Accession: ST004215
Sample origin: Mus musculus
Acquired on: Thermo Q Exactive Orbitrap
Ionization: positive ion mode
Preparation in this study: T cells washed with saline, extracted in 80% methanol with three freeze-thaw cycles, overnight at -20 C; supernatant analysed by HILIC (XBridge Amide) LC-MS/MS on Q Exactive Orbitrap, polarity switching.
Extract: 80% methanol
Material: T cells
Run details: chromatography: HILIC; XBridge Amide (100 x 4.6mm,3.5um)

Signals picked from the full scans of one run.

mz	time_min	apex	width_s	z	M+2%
628.957	11.62	2.9e5	23	-	-
260.928	11.62	2.7e5	25	-	-
472.939	11.62	2.4e5	26	-	-
270.957	11.62	2.1e5	26	-	-
614.962	11.62	1.8e5	13	-	-
142.948	11.62	1.8e5	25	-	-
882.952	11.62	1.5e5	16	-	-
478.988	11.62	1.5e5	15	-	-
734.921	11.62	1.0e5	10	-	-
146.025	11.65	2.7e5	23	-	-
121.974	11.65	2.1e5	47	-	-
424.933	11.65	1.2e5	15	-	-
104.999	11.65	1.1e5	18	-	-
309.937	11.65	1.1e5	15	-	-
568.978	11.68	1.4e5	7	-	-
127.087	11.68	1.2e5	40	-	-
694.986	11.70	5.9e5	46	1	-
368.972	11.70	4.9e5	23	-	-
858.990	11.70	3.2e5	38	-	-
450.018	11.70	1.9e5	15	-	-
542.962	11.70	1.8e5	11	-	-
751.960	11.70	1.3e5	31	-	-
187.027	11.70	1.1e5	10	-	-
583.962	11.70	1.1e5	15	-	-
632.951	11.70	9.1e4	15	-	-
310.024	11.70	8.6e4	11	-	-
776.988	11.73	4.5e5	34	-	-
718.947	11.73	3.0e5	21	-	-
710.959	11.73	2.5e5	23	-	-
286.977	11.73	1.4e5	31	-	-
104.976	11.73	1.3e5	11	-	-
138.013	11.73	1.0e5	10	-	-
160.034	11.73	1.0e5	23	-	-
123.971	11.73	9.8e4	20	-	-
154.085	11.73	9.0e4	10	-	-
531.985	11.76	3.3e5	34	-	-
104.986	11.76	2.3e5	25	-	-
202.943	11.76	1.5e5	39	-	-
226.155	11.76	1.4e5	224	-	-
535.964	11.76	1.4e5	16	-	-
175.034	11.79	4.4e5	49	-	-
104.987	11.79	3.1e5	21	-	-
132.987	11.79	1.7e5	56	-	-
120.987	11.79	1.6e5	25	-	-
650.993	11.79	9.0e4	18	-	-
104.988	11.81	7.5e5	25	-	-
534.975	11.81	6.0e5	36	-	-
164.948	11.81	3.5e5	52	-	-
532.981	11.81	2.6e5	26	-	-
450.977	11.81	2.6e5	33	-	-
800.949	11.81	2.3e5	8	-	-
821.983	11.81	2.1e5	10	-	-
82.945	11.81	2.0e5	54	-	-
780.981	11.81	1.8e5	20	-	-
130.958	11.81	1.4e5	57	-	-
202.006	11.81	1.2e5	23	-	-
187.064	11.81	8.9e4	15	-	-
555.966	11.81	7.9e4	7	-	-
326.957	11.84	8.0e5	74	-	-
176.029	11.84	8.0e5	79	-	-
123.055	11.84	6.9e5	15	-	-
269.018	11.84	3.8e5	15	-	-
616.977	11.84	3.7e5	21	-	-
177.050	11.84	3.6e5	56	-	-
185.165	11.84	3.5e5	36	-	-
134.019	11.84	3.1e5	75	-	-
657.978	11.84	2.9e5	15	-	-
174.014	11.84	2.7e5	41	-	-
256.017	11.84	2.0e5	47	-	-
587.956	11.84	2.0e5	34	-	-
792.961	11.84	1.8e5	20	-	-
268.950	11.84	1.6e5	15	-	-
186.981	11.87	4.0e5	25	-	-
268.975	11.87	3.1e5	16	-	-
322.970	11.87	2.9e5	65	-	-
257.037	11.87	2.6e5	52	-	-
259.053	11.87	2.0e5	33	-	-
410.939	11.87	1.6e5	61	-	-
204.973	11.87	1.5e5	38	-	-
117.074	11.87	1.2e5	13	-	-
194.022	11.87	1.0e5	18	-	-
540.972	11.87	7.7e4	11	-	-
186.978	11.89	3.0e5	25	-	-
546.997	11.89	1.6e5	43	-	-
604.997	11.89	1.3e5	26	-	-
520.945	11.89	1.1e5	21	-	-
214.990	11.89	1.0e5	18	-	-
132.112	11.89	8.2e4	10	-	-
146.025	11.92	3.6e5	16	-	-
662.474	11.92	1.7e5	15	-	-
546.021	11.92	1.5e5	28	-	-
216.060	11.92	1.2e5	29	-	-
101.071	11.92	9.8e4	11	-	-
187.013	11.95	2.6e5	25	-	-
203.077	11.95	2.4e5	51	-	-
617.478	11.95	2.2e5	23	-	-
120.003	11.95	1.8e5	77	-	-
186.976	11.95	1.7e5	25	-	-
203.977	11.95	1.6e5	31	-	-
269.026	11.95	1.5e5	13	-	-
174.132	11.95	9.8e4	15	-	-
186.927	11.95	9.4e4	13	-	-
146.014	11.98	3.3e5	26	-	-
328.953	11.98	3.0e5	34	-	-
268.915	11.98	2.5e5	41	-	-
73.084	11.98	1.0e5	21	-	-
472.001	12.00	1.6e5	29	-	-
146.038	12.00	9.3e4	18	-	-
210.050	12.03	2.4e5	75	-	-
292.053	12.03	1.4e5	28	-	-
135.006	12.03	1.3e5	16	-	-
721.015	12.03	1.2e5	23	-	-
493.982	12.03	1.1e5	31	-	-
186.984	12.06	6.8e5	31	-	-
146.013	12.06	3.9e5	29	-	-
104.999	12.06	2.9e5	7	-	-
269.022	12.06	2.8e5	46	-	-
686.998	12.06	1.9e5	21	-	-
862.984	12.06	1.7e5	11	-	-
769.000	12.06	1.6e5	16	-	-
591.949	12.06	1.5e5	31	-	-
195.160	12.06	1.5e5	20	-	-
572.064	12.06	1.5e5	18	-	-
535.476	12.06	1.5e5	39	-	-
691.994	12.06	1.5e5	20	-	-
105.054	12.06	1.3e5	43	-	-
215.040	12.06	1.1e5	36	-	-
79.029	12.06	9.1e4	15	-	-
575.976	12.09	6.0e5	23	-	-
422.074	12.09	5.9e5	64	-	-
227.991	12.09	5.3e5	79	-	-
217.092	12.09	4.6e5	74	-	-
408.059	12.09	3.8e5	61	-	-
186.967	12.09	2.8e5	13	-	-
632.951	12.09	2.5e5	43	-	-
382.015	12.09	2.4e5	26	-	-
246.933	12.09	1.7e5	41	-	-
105.007	12.09	1.6e5	15	-	-
873.027	12.09	1.4e5	28	-	-
284.009	12.09	1.2e5	36	-	-
187.032	12.09	1.1e5	31	-	-
540.971	12.09	1.0e5	8	-	-
104.996	12.11	8.3e5	25	-	-
568.977	12.11	5.2e5	46	-	-
104.987	12.11	4.8e5	13	-	-
247.016	12.11	2.8e5	75	-	-
103.123	12.11	1.5e5	26	-	-
77.969	12.11	1.2e5	29	-	-
90.111	12.11	1.1e5	15	-	-
444.969	12.11	1.0e5	10	-	-
61.040	12.11	9.9e4	29	-	-
64.010	12.14	2.1e5	36	-	-
576.477	12.14	1.7e5	36	-	-
669.959	12.14	1.4e5	36	-	-
256.999	12.14	1.2e5	34	-	-
229.025	12.17	6.2e5	65	-	-
146.025	12.17	3.6e5	16	-	-
662.474	12.17	3.0e5	36	-	-
149.018	12.17	1.7e5	64	-	-
202.006	12.17	1.6e5	15	-	-
160.035	12.17	1.1e5	25	-	-
600.018	12.17	1.0e5	23	-	-
187.002	12.19	8.2e5	41	-	-
732.996	12.19	2.3e5	21	-	-
518.990	12.19	2.2e5	56	-	-
258.980	12.19	1.8e5	26	-	-
246.032	12.19	1.4e5	44	-	-
121.065	12.19	1.4e5	301	-	-
278.944	12.19	1.2e5	20	-	-
268.979	12.22	5.9e5	74	-	-
146.013	12.22	3.7e5	23	-	-
796.956	12.22	2.2e5	28	-	-
668.082	12.22	2.0e5	13	-	-
339.040	12.22	1.8e5	49	-	-
445.487	12.22	1.6e5	25	-	-
829.002	12.22	1.6e5	21	-	-
244.053	12.25	8.4e5	75	-	-
123.055	12.25	7.1e5	23	-	-
90.977	12.25	3.6e5	75	-	-
105.046	12.25	3.4e5	36	-	-
599.993	12.25	3.2e5	52	-	-
691.995	12.25	2.5e5	34	-	-
187.026	12.25	2.4e5	20	-	-
259.072	12.25	2.1e5	51	-	-
681.994	12.25	2.0e5	49	-	-
376.967	12.25	1.6e5	36	-	-
527.975	12.28	8.5e5	51	-	-
172.980	12.28	8.1e5	72	-	-
408.960	12.28	7.0e5	46	-	-
540.948	12.28	3.8e5	46	-	-
791.024	12.28	2.4e5	64	-	-
177.069	12.28	2.3e5	79	-	-
746.999	12.28	2.2e5	21	-	-
354.009	12.28	1.9e5	54	-	-
108.250	12.28	1.8e5	61	-	-
351.074	12.28	1.3e5	23	-	-
740.483	12.28	1.1e5	21	-	-
169.095	12.28	1.0e5	16	-	-
661.972	12.30	8.1e5	39	-	-
418.988	12.30	5.7e5	62	-	-
500.992	12.30	5.4e5	52	-	-
825.977	12.30	4.8e5	46	2	-
622.949	12.30	4.7e5	57	-	-
486.488	12.30	4.5e5	49	-	-
352.980	12.30	4.3e5	65	-	-
580.471	12.30	3.2e5	18	-	-
187.024	12.30	3.0e5	38	-	-
392.027	12.30	2.6e5	11	-	-
528.479	12.30	2.6e5	26	-	-
269.048	12.30	2.5e5	36	-	-
584.984	12.30	2.5e5	33	-	-
814.995	12.30	2.4e5	8	-	-
105.004	12.30	2.3e5	51	-	-
568.994	12.30	2.2e5	16	-	-
328.936	12.30	1.7e5	77	-	-
710.961	12.30	1.3e5	8	-	-
79.029	12.30	1.2e5	13	-	-
133.108	12.30	1.2e5	20	-	-
126.055	12.30	1.0e5	10	-	-
105.030	12.30	1.0e5	20	-	-
703.977	12.33	6.2e5	54	-	-
895.999	12.33	4.5e5	34	-	-
704.951	12.33	3.7e5	57	-	-
188.975	12.33	3.6e5	80	-	-
515.047	12.33	3.0e5	43	-	-
472.997	12.33	2.9e5	64	-	-
216.022	12.33	2.1e5	34	-	-
132.003	12.33	2.0e5	10	-	-
855.999	12.33	1.9e5	13	-	-
492.942	12.33	1.7e5	64	-	-
284.993	12.33	1.5e5	28	-	-
65.013	12.36	4.9e5	67	-	-
868.955	12.36	2.2e5	39	-	-
298.025	12.36	1.6e5	47	-	-
203.978	12.36	1.1e5	8	-	-
75.055	12.36	9.6e4	31	-	-
67.042	12.36	9.3e4	10	-	-
191.077	12.39	2.0e5	38	-	-
837.957	12.39	1.8e5	23	-	-
867.479	12.39	1.7e5	29	-	-
268.952	12.39	1.5e5	33	-	-
146.039	12.39	9.6e4	15	-	-
145.134	12.39	9.0e4	8	-	-
294.964	12.41	2.4e5	38	-	-
169.980	12.41	1.9e5	80	-	-
148.023	12.44	2.5e5	79	-	-
187.011	12.44	2.5e5	20	-	-
682.969	12.44	2.0e5	43	-	-
423.078	12.44	1.5e5	16	-	-
158.096	12.44	1.3e5	38	-	-
404.973	12.44	1.3e5	26	-	-
154.084	12.44	1.2e5	18	-	-
504.078	12.47	4.8e5	54	-	-
664.997	12.47	4.2e5	23	-	-
132.097	12.47	3.4e5	16	-	-
474.507	12.47	2.6e5	29	-	-
673.951	12.47	2.5e5	51	-	-
808.937	12.47	1.9e5	39	-	-
780.982	12.47	1.9e5	33	-	-
112.087	12.47	1.6e5	21	-	-
600.017	12.47	1.6e5	29	-	-
268.915	12.47	1.5e5	13	-	-
350.979	12.49	8.4e5	54	-	-
556.510	12.49	5.0e5	20	-	-
843.518	12.49	3.9e5	29	-	-
572.965	12.49	3.9e5	57	-	-
709.022	12.49	3.1e5	57	-	-
698.979	12.49	2.8e5	21	-	-
350.972	12.49	2.7e5	28	-	-
785.476	12.49	2.0e5	56	-	-
556.994	12.49	2.0e5	38	-	-
90.111	12.49	1.9e5	53	-	-
486.975	12.49	1.5e5	28	-	-
350.983	12.52	8.1e5	52	-	-
743.975	12.52	5.3e5	21	2	-
490.062	12.52	2.8e5	56	-	-
146.025	12.52	2.8e5	15	-	-
410.957	12.52	2.0e5	26	-	-
119.058	12.52	1.7e5	21	-	-
255.986	12.52	1.6e5	10	-	-
104.981	12.52	1.6e5	33	-	-
82.053	12.52	9.2e4	10	-	-
474.005	12.55	7.9e5	25	-	-
854.998	12.55	6.2e5	36	2	-
761.516	12.55	5.8e5	23	-	-
884.018	12.55	5.5e5	23	2	-
732.496	12.55	5.2e5	36	-	-
66.333	12.55	5.2e5	46	-	-
582.994	12.55	5.2e5	21	-	-
639.014	12.55	4.7e5	16	-	-
67.248	12.55	4.0e5	69	-	-
390.994	12.55	3.9e5	64	-	-
457.969	12.55	3.4e5	21	-	-
609.993	12.55	3.2e5	21	-	-
435.987	12.55	2.8e5	65	-	-
132.097	12.55	2.7e5	11	-	-
829.001	12.55	2.4e5	16	-	-
147.016	12.55	2.3e5	75	-	-
704.979	12.55	2.1e5	26	-	-
691.494	12.58	7.5e5	36	1	-
597.512	12.58	6.9e5	33	-	-
497.966	12.58	6.5e5	43	-	-
490.963	12.58	5.8e5	69	-	-
814.498	12.58	5.2e5	20	-	-
75.445	12.58	4.8e5	23	-	-
786.953	12.58	4.4e5	46	-	-
146.013	12.58	3.8e5	28	-	-
621.472	12.58	3.6e5	20	-	-
186.975	12.58	2.9e5	26	-	-
84.556	12.58	2.7e5	39	-	-
75.444	12.58	2.6e5	38	-	-
528.479	12.58	2.6e5	16	-	-
739.981	12.58	2.5e5	34	-	-
268.966	12.58	2.2e5	10	-	-
668.082	12.58	2.2e5	21	-	-
84.555	12.58	1.8e5	39	-	-
541.994	12.58	1.8e5	57	-	-
492.960	12.58	1.6e5	34	-	-
63.108	12.58	1.5e5	34	-	-
68.996	12.58	1.4e5	16	-	-
63.109	12.58	1.4e5	28	-	-
341.056	12.58	1.2e5	75	-	-
79.029	12.58	1.0e5	10	-	-
128.750	12.58	1.0e5	31	-	-
62.486	12.58	8.8e4	54	-	-
514.967	12.60	3.8e5	49	-	-
703.474	12.60	3.0e5	34	-	-
539.471	12.60	2.9e5	25	-	-
555.966	12.60	2.2e5	13	-	-
105.102	12.60	2.1e5	31	-	-
153.100	12.60	1.7e5	36	-	-
569.480	12.60	1.5e5	15	-	-
351.024	12.63	7.0e5	64	-	-
187.007	12.63	6.6e5	20	-	-
269.018	12.63	5.6e5	23	-	-
351.019	12.63	5.5e5	54	-	-
82.026	12.63	5.3e5	67	-	-
268.975	12.63	3.9e5	23	-	-
543.983	12.63	2.9e5	20	-	-
677.931	12.63	2.9e5	18	-	-
351.030	12.63	2.7e5	15	-	-
597.059	12.63	2.3e5	13	-	-
736.970	12.63	1.9e5	49	-	-
637.969	12.63	1.9e5	10	-	-
67.664	12.63	9.0e4	10	-	-
326.056	12.66	6.2e5	69	-	-
433.035	12.66	5.4e5	61	-	-
444.985	12.66	5.2e5	44	-	-
845.022	12.66	4.1e5	25	-	-
186.965	12.66	3.8e5	20	-	-
146.025	12.66	3.2e5	13	-	-
64.010	12.66	3.0e5	28	-	-
586.080	12.66	2.8e5	38	-	-
64.022	12.66	2.7e5	18	-	-
268.947	12.66	2.6e5	13	-	-
87.749	12.66	2.2e5	62	-	-
272.006	12.66	2.0e5	62	-	-
93.668	12.66	1.6e5	34	-	-
174.128	12.66	1.6e5	16	-	-
769.000	12.66	1.2e5	16	-	-
314.983	12.66	9.1e4	18	-	-
627.020	12.69	5.1e5	64	-	-
802.518	12.69	5.1e5	33	-	-
228.983	12.69	3.4e5	72	-	-
666.986	12.69	3.1e5	18	-	-
650.994	12.69	3.0e5	18	-	-
166.017	12.69	2.9e5	25	-	-
625.985	12.69	2.4e5	21	-	-
436.011	12.69	2.3e5	52	-	-
78.031	12.69	2.2e5	33	-	-
645.998	12.69	1.9e5	70	-	-
186.969	12.69	1.9e5	34	-	-
580.958	12.69	1.5e5	16	-	-
257.037	12.69	1.4e5	15	-	-
574.945	12.69	1.4e5	25	-	-
186.958	12.69	1.1e5	36	-	-
259.053	12.69	1.1e5	10	-	-
300.988	12.69	1.0e5	15	-	-
160.035	12.69	9.4e4	13	-	-
679.513	12.71	7.5e5	39	-	-
210.158	12.71	2.5e5	26	-	-
164.029	12.71	2.0e5	54	-	-
186.927	12.71	1.3e5	43	-	-
104.963	12.71	1.0e5	18	-	-
64.018	12.74	7.6e5	11	-	-
773.496	12.74	5.5e5	34	-	-
106.039	12.74	4.2e5	72	-	-
186.982	12.74	4.0e5	8	-	-
654.968	12.74	2.7e5	61	-	-
132.096	12.74	2.4e5	16	-	-
498.469	12.74	2.3e5	20	-	-
535.476	12.74	1.8e5	16	-	-
636.945	12.74	1.7e5	10	-	-
376.967	12.74	1.6e5	13	-	-
622.974	12.74	1.6e5	56	-	-
810.002	12.74	1.6e5	18	-	-
195.160	12.74	1.2e5	427	-	-
105.021	12.74	1.1e5	15	-	-
105.046	12.77	3.6e5	26	-	-
540.972	12.77	1.7e5	21	-	-
